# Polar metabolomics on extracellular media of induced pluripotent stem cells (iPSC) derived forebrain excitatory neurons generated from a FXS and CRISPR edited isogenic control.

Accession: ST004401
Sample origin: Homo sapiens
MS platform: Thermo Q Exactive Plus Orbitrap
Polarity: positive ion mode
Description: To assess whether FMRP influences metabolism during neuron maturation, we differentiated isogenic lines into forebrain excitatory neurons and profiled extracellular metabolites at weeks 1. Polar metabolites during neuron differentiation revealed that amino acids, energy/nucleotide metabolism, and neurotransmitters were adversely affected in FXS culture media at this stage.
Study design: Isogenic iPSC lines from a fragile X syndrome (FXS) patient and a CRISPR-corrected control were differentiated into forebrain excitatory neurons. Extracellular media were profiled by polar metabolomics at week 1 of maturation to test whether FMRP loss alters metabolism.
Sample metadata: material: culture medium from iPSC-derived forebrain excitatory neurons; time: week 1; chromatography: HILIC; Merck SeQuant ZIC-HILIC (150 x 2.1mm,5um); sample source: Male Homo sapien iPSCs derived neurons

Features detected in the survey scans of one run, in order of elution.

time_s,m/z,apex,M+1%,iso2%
844,183.169,1.8e4,-,-
844,119.092,1.5e4,-,-
846,127.098,3.3e5,-,-
846,285.181,2.4e4,-,-
846,146.137,1.9e4,-,-
846,235.180,1.8e4,-,-
847,212.105,3.7e4,-,-
847,140.068,3.5e4,-,-
847,107.049,2.6e4,-,-
847,130.933,2.5e4,-,-
847,234.149,2.3e4,-,-
849,326.280,2.6e4,-,-
849,209.154,1.8e4,-,-
850,209.128,3.4e4,-,-
850,183.113,2.4e4,-,-
850,198.906,2.2e4,-,-
850,195.138,1.9e4,-,-
850,153.091,1.9e4,-,-
852,137.107,2.0e4,-,-
853,104.071,3.2e5,7,-
853,118.099,2.3e4,-,-
853,405.199,1.6e4,-,-
853,238.144,1.6e4,-,-
855,74.103,3.7e4,-,-
855,227.103,2.3e4,-,-
856,118.082,6.9e4,-,-
856,128.101,2.5e4,-,-
856,198.001,2.5e4,-,-
856,374.903,2.3e4,-,-
856,173.992,2.3e4,-,-
856,164.120,2.1e4,-,-
856,196.133,1.9e4,-,-
858,163.098,2.0e4,-,-
858,153.066,1.9e4,-,-
858,115.054,1.8e4,-,-
859,147.076,2.4e4,-,-
859,183.102,2.3e4,-,-
859,190.134,1.9e4,-,-
859,188.941,1.6e4,-,-
860,314.269,2.9e4,-,-
